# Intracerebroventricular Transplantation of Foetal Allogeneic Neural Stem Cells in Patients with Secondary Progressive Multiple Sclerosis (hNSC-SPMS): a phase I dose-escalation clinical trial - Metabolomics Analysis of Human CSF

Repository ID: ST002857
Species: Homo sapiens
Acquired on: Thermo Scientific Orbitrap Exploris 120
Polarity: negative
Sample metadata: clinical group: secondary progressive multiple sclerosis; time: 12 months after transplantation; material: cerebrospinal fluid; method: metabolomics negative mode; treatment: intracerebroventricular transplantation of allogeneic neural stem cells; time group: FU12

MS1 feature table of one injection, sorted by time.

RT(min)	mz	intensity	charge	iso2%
0.75	611.437	2.8e5	-	-
0.75	635.904	2.6e5	-	-
0.75	623.418	2.0e5	-	-
0.75	576.952	2.0e5	-	-
0.75	428.977	1.6e5	-	-
0.75	553.012	1.3e5	-	-
0.76	662.909	8.1e5	-	-
0.76	528.932	6.1e5	-	-
0.76	765.917	4.9e5	-	-
0.76	695.894	3.6e5	-	-
0.76	585.936	3.6e5	1	-
0.76	712.907	3.3e5	-	-
0.76	686.870	2.9e5	-	-
0.76	932.879	2.7e5	-	-
0.76	664.419	2.6e5	-	-
0.76	787.424	2.4e5	-	-
0.76	562.926	2.3e5	-	-
0.76	597.917	2.2e5	-	-
0.76	775.443	1.8e5	-	-
0.76	630.932	9.9e5	-	-
0.76	536.948	8.6e5	2	-
0.76	504.971	8.0e5	-	-
0.76	569.934	8.0e5	-	-
0.76	540.913	7.8e5	-	-
0.76	483.966	5.0e5	-	-
0.76	599.457	4.8e5	-	-
0.76	578.451	4.6e5	-	-
0.76	495.946	3.8e5	-	-
0.76	736.896	3.5e5	-	-
0.76	524.939	3.0e5	-	-
0.76	627.935	2.6e5	-	-
0.76	669.479	2.5e5	-	-
0.76	635.963	2.4e5	-	-
0.76	553.960	2.3e5	-	-
0.76	450.923	2.1e5	-	-
0.76	748.876	1.9e5	-	-
0.76	225.024	1.6e5	-	-
0.76	376.907	1.4e5	-	-
0.76	265.017	1.3e5	-	-
0.77	647.944	4.0e5	-	-
0.77	573.956	3.4e5	-	-
0.77	753.908	2.8e5	-	-
0.77	634.897	2.6e5	-	-
0.77	690.903	2.4e5	-	-
0.77	871.881	2.3e5	-	-
0.77	860.995	1.9e5	-	-
0.77	663.918	6.4e5	-	-
0.77	538.965	4.3e5	-	-
0.77	693.440	3.5e5	-	-
0.77	966.959	2.4e5	-	-
0.77	754.438	2.4e5	-	-
0.77	779.914	2.1e5	-	-
0.77	599.934	1.6e5	-	-
0.77	770.889	1.6e5	-	-
0.77	157.123	1.5e5	-	-
0.77	592.953	1.3e5	-	-
0.78	786.922	1.4e6	-	-
0.78	442.993	6.9e5	-	-
0.78	724.915	5.2e5	-	-
0.78	587.476	5.0e5	-	-
0.78	757.901	4.2e5	-	-
0.78	565.940	3.5e5	-	-
0.78	738.913	2.9e5	-	-
0.78	763.965	2.9e5	-	-
0.78	720.893	2.8e5	-	-
0.78	830.880	2.4e5	-	-
0.78	750.893	2.3e5	-	-
0.78	517.453	2.1e5	-	-
0.78	536.919	2.0e5	-	-
0.78	729.886	1.9e5	-	-
0.78	842.888	1.8e5	-	-
0.78	881.408	1.8e5	-	-
0.78	479.978	1.7e5	-	-
0.78	577.950	1.2e6	-	-
0.78	810.883	6.4e5	-	-
0.78	548.929	6.0e5	-	-
0.78	774.942	5.2e5	1	-
0.78	594.990	4.2e5	2	-
0.78	716.900	4.0e5	-	-
0.78	614.958	3.8e5	-	-
0.78	607.472	3.7e5	2	-
0.78	654.893	3.5e5	-	-
0.78	697.911	2.9e5	-	-
0.78	818.871	2.6e5	-	-
0.78	734.442	2.6e5	-	-
0.78	497.963	2.6e5	-	-
0.78	635.991	2.5e5	-	-
0.78	921.907	2.4e5	-	-
0.78	746.422	2.3e5	2	-
0.78	847.921	2.3e5	-	-
0.78	505.473	2.3e5	-	-
0.78	802.926	2.1e5	-	-
0.78	740.003	1.9e5	-	-
0.78	725.417	1.7e5	-	-
0.78	808.935	1.4e5	-	-
0.78	557.953	1.4e6	-	-
0.78	651.937	1.4e6	1	-
0.78	618.951	1.2e6	-	-
0.78	545.973	1.2e6	-	-
0.78	659.952	1.1e6	1	-
0.78	143.021	1.0e6	-	-
0.78	627.976	9.3e5	2	-
0.78	647.972	8.7e5	-	-
0.78	712.935	8.5e5	-	-
0.78	753.936	8.2e5	-	-
0.78	700.954	7.2e5	-	-
0.78	745.920	6.5e5	-	-
0.78	884.956	6.2e5	1	-
0.78	320.997	5.5e5	-	-
0.78	798.903	5.0e5	1	-
0.78	741.956	4.9e5	-	-
0.78	700.926	4.2e5	-	-
0.78	794.938	4.2e5	-	-
0.78	615.990	4.0e5	-	-
0.78	124.002	3.9e5	-	-
0.78	659.925	3.9e5	-	-
0.78	570.942	3.8e5	-	-
0.78	664.925	3.7e5	-	-
0.78	806.918	3.2e5	-	-
0.78	777.898	2.9e5	-	-
0.78	691.901	2.5e5	-	-
0.78	912.883	2.4e5	-	-
0.78	818.927	2.2e5	-	-
0.78	741.928	2.1e5	-	-
0.78	863.866	2.1e5	-	-
0.78	900.930	1.9e5	-	-
0.78	830.948	1.9e5	-	-
0.78	686.432	1.8e5	-	-
0.78	832.897	1.7e5	-	-
0.78	936.913	1.6e5	-	-
0.78	576.998	1.6e5	-	-
0.78	763.462	1.5e5	-	-
0.79	565.969	1.3e6	-	-
0.79	639.956	1.3e6	1	-
0.79	610.935	1.1e6	1	-
0.79	606.971	1.1e6	1	-
0.79	778.992	5.7e5	-	-
0.79	815.943	4.8e5	-	-
0.79	579.966	4.5e5	-	-
0.79	827.923	4.2e5	-	-
0.79	681.460	4.1e5	2	-
0.79	950.928	4.1e5	-	-
0.79	553.988	4.1e5	-	-
0.79	660.454	3.8e5	-	-
0.79	708.941	3.7e5	1	-
0.79	661.970	3.7e5	-	-
0.79	787.927	3.6e5	-	-
0.79	713.436	3.4e5	-	-
0.79	648.474	3.2e5	-	-
0.79	880.906	3.1e5	-	-
0.79	767.934	3.0e5	-	-
0.79	722.461	2.9e5	2	-
0.79	859.901	2.9e5	-	-
0.79	570.436	2.8e5	-	-
0.79	909.925	2.7e5	-	-
0.79	933.888	2.2e5	-	-
0.79	696.959	2.0e5	-	-
0.79	613.891	1.9e5	-	-
0.79	755.953	1.9e5	-	-
0.79	860.937	1.8e5	-	-
0.79	608.900	1.7e5	-	-
0.79	702.971	1.7e5	-	-
0.79	608.988	1.6e5	-	-
0.79	397.975	1.5e5	-	-
0.79	414.006	1.2e5	-	-
0.79	183.014	1.0e5	-	-
0.79	762.961	1.4e6	-	-
0.79	733.940	9.3e5	-	-
0.79	692.938	8.9e5	1	-
0.79	403.000	8.0e5	-	-
0.79	552.036	6.2e5	1	-
0.79	688.973	5.7e5	-	-
0.79	926.967	4.6e5	-	-
0.79	567.006	4.5e5	-	-
0.79	640.458	4.4e5	2	-
0.79	626.938	4.0e5	-	-
0.79	634.039	3.6e5	-	-
0.79	720.921	3.4e5	-	-
0.79	688.945	3.3e5	-	-
0.79	546.474	3.2e5	-	-
0.79	818.899	3.0e5	-	-
0.79	782.957	2.8e5	-	-
0.79	729.975	2.7e5	-	-
0.79	705.421	2.7e5	-	-
0.79	856.945	2.7e5	-	-
0.79	714.952	2.5e5	-	-
0.79	806.890	2.5e5	-	-
0.79	884.899	2.5e5	-	-
0.79	676.964	2.4e5	-	-
0.79	795.440	2.0e5	-	-
0.79	888.921	1.8e5	-	-
0.79	903.006	1.7e5	-	-
0.79	196.983	1.3e5	-	-
0.80	586.974	1.2e6	-	-
0.80	868.925	9.6e5	-	-
0.80	844.964	8.4e5	-	-
0.80	721.959	7.5e5	-	-
0.80	485.003	7.0e5	-	-
0.80	668.977	6.8e5	-	-
0.80	715.039	4.8e5	-	-
0.80	673.950	3.9e5	-	-
0.80	709.979	3.8e5	-	-
0.80	227.101	3.4e5	-	-
0.80	620.968	3.3e5	-	-
0.80	803.959	3.1e5	-	-
0.80	839.904	2.9e5	2	-
0.80	794.911	2.5e5	-	-
0.80	750.980	2.2e5	-	-
0.80	689.475	1.6e5	-	-
0.80	238.994	1.0e5	-	-
0.80	590.968	7.4e5	-	-
0.80	644.929	4.6e5	-	-
0.80	524.996	3.6e5	-	-
0.80	655.959	3.4e5	-	-
0.80	594.961	3.0e5	-	-
0.80	749.943	2.9e5	-	-
0.80	712.963	2.6e5	-	-
0.80	729.946	2.6e5	-	-
0.80	649.010	2.4e5	-	-
0.80	876.912	2.1e5	-	-
0.80	388.984	1.8e5	-	-
0.80	900.902	1.7e5	-	-
0.80	754.973	1.7e5	-	-
0.80	681.937	1.4e5	-	-
0.80	855.908	1.4e5	-	-
0.80	589.901	1.2e5	-	-
0.81	360.990	6.5e5	-	-
0.81	606.942	4.4e5	-	-
0.81	696.932	4.1e5	-	-
0.81	672.971	3.2e5	-	-
0.81	544.935	2.8e5	-	-
0.81	761.923	2.4e5	-	-
0.81	615.908	2.0e5	-	-
0.81	255.107	1.6e5	-	-
0.81	213.086	1.5e5	-	-
0.81	709.893	1.4e5	-	-
0.81	156.991	5.8e5	-	-
0.81	593.896	1.5e5	-	-
0.81	760.885	1.4e5	-	-
0.81	177.040	1.3e5	-	-
0.82	532.926	4.2e5	-	-
0.82	638.890	2.5e5	-	-
0.82	548.900	1.4e5	-	-
0.82	215.033	7.0e5	-	-
0.82	262.955	6.0e5	-	-
0.82	344.958	5.6e5	-	-
0.82	173.009	5.4e5	-	-
0.82	604.867	3.0e5	-	-
0.82	94.981	2.9e5	-	-
0.82	490.915	2.9e5	-	-
0.82	142.999	2.7e5	-	-
0.82	112.988	2.6e5	-	-
0.82	572.918	2.5e5	-	-
0.82	670.838	2.3e5	-	-
0.82	217.030	2.0e5	-	-
0.82	552.893	1.8e5	-	-
0.82	662.851	1.7e5	-	-
0.82	542.929	1.5e5	-	-
0.82	111.009	1.4e5	-	-
0.82	519.908	1.3e5	-	-
0.83	89.024	1.1e6	1	-
0.83	208.986	5.9e5	-	-
0.83	564.874	4.4e5	-	-
0.83	450.923	2.9e5	-	-
0.83	420.933	2.3e5	-	-
0.83	710.831	1.8e5	-	-
0.83	556.887	1.7e5	-	-
0.83	526.898	1.3e5	-	-
0.83	686.813	1.2e5	-	-
0.83	776.802	1.2e5	-	-
0.83	248.939	1.1e5	-	-
0.83	426.935	1.1e5	-	-
0.83	492.906	1.0e5	-	-
0.83	750.765	9.8e4	-	-
0.83	816.795	9.8e4	-	-
0.83	726.804	9.8e4	-	-
0.83	436.907	9.3e4	-	-
0.83	437.905	7.6e4	-	-
0.83	167.038	6.8e4	-	-
0.83	392.938	1.0e6	1	-
0.83	458.910	6.5e5	-	-
0.83	498.902	4.3e5	1	-
0.83	272.958	3.9e5	-	-
0.83	173.104	3.8e5	-	-
0.83	302.948	3.7e5	-	-
0.83	368.919	3.4e5	-	-
0.83	588.835	3.3e5	-	-
0.83	338.930	2.9e5	-	-
0.83	546.825	2.5e5	-	-
0.83	408.912	2.5e5	-	-
0.83	326.909	2.2e5	-	-
0.83	474.884	2.1e5	-	-
0.83	628.828	2.0e5	-	-
0.83	378.922	1.9e5	-	-
0.83	432.873	1.8e5	-	-
0.83	734.792	1.8e5	-	-
0.83	460.926	1.7e5	-	-
0.83	694.800	1.7e5	-	-
0.83	410.904	1.6e5	-	-
0.83	604.809	1.6e5	-	-
0.83	718.761	1.5e5	-	-
0.83	580.848	1.5e5	-	-
0.83	652.789	1.3e5	-	-
0.83	326.966	1.2e5	-	-
0.83	824.725	1.2e5	-	-
0.83	444.894	1.1e5	-	-
0.83	450.897	1.1e5	-	-
0.83	840.756	1.1e5	-	-
0.83	710.774	8.5e4	-	-
0.83	367.882	8.2e4	-	-
0.83	882.766	7.2e4	-	-
0.83	310.935	1.2e6	-	-
0.83	228.932	1.1e6	-	-
0.83	376.907	8.1e5	-	-
0.83	416.899	5.1e5	-	-
0.83	220.945	4.9e5	-	-
0.83	482.871	4.5e5	-	-
0.83	334.896	4.5e5	-	-
0.83	522.864	3.8e5	-	-
0.83	400.868	3.5e5	-	-
0.83	268.924	3.5e5	-	-
0.83	190.955	3.2e5	-	-
0.83	262.929	3.2e5	-	-
0.83	612.796	2.6e5	-	-
0.83	294.904	2.5e5	-	-
0.83	392.881	2.2e5	-	-
0.83	344.932	1.8e5	-	-
0.83	506.832	1.8e5	-	-
0.83	514.876	1.7e5	-	-
0.83	628.770	1.6e5	-	-
0.83	256.927	1.5e5	-	-
0.83	498.845	1.5e5	-	-
0.83	368.894	1.4e5	-	-
0.83	538.838	1.2e5	-	-
0.83	296.919	1.2e5	-	-
0.83	264.926	1.1e5	-	-
0.83	147.959	1.1e5	-	-
0.83	644.802	1.1e5	-	-
0.83	408.855	8.9e4	-	-
0.83	347.886	8.4e4	-	-
0.83	800.763	8.0e4	-	-
0.83	758.754	7.8e4	-	-
0.83	522.806	7.5e4	-	-
0.83	362.891	7.5e4	-	-
0.83	306.937	7.3e4	-	-
0.84	162.960	1.2e6	-	-
0.84	244.963	4.3e5	-	-
0.84	188.939	4.2e5	-	-
0.84	122.968	2.8e5	-	-
0.84	304.940	2.1e5	-	-
0.84	74.962	2.0e5	-	-
0.84	244.906	1.9e5	-	-
0.84	440.860	1.9e5	-	-
0.84	328.901	1.9e5	-	-
0.84	140.978	1.5e5	-	-
0.84	145.062	1.0e5	-	-
0.84	516.868	9.6e4	-	-
0.84	312.914	9.3e4	-	-
0.84	76.959	7.4e4	-	-
0.84	206.950	1.5e5	-	-
0.84	138.999	1.3e5	-	-
0.84	350.870	1.1e5	-	-
0.84	220.919	8.5e4	-	-
0.84	180.952	6.7e4	-	-
0.85	222.937	4.3e5	-	-
0.85	180.926	2.7e5	-	-
0.85	178.934	1.4e5	-	-
0.85	246.898	1.2e5	-	-
0.85	184.968	9.2e4	-	-
0.85	166.957	7.5e4	-	-
0.85	224.934	1.4e5	-	-
0.85	129.019	1.0e5	-	-
0.86	156.965	9.6e4	-	-
0.87	91.022	2.4e5	-	-
0.87	182.923	9.6e4	-	-
0.87	129.019	1.1e5	-	-
0.88	151.026	4.0e5	-	-
0.88	290.945	8.9e4	-	-
0.89	180.067	7.9e5	-	-
0.89	135.031	2.0e5	-	-
0.89	262.070	9.9e4	-	-
0.89	243.062	7.2e5	1	-
0.89	279.039	2.5e5	-	-
0.89	131.071	1.8e5	-	-
0.90	212.090	3.4e5	1	-
0.90	96.970	2.0e5	-	-
0.90	170.080	1.8e5	-	-
0.90	87.009	1.3e5	-	-
0.90	252.083	6.7e4	-	-
0.90	91.022	2.1e5	-	-
0.90	241.012	1.8e5	-	-
0.90	188.046	7.5e4	-	-
0.91	136.892	1.6e5	-	-
0.91	129.019	9.0e4	-	-
0.91	134.895	4.7e5	-	-
0.92	194.906	3.2e5	-	-
0.92	203.023	1.4e5	-	-
0.92	121.030	7.9e4	-	-
0.93	120.032	2.0e5	-	-
0.93	68.014	1.4e5	-	-
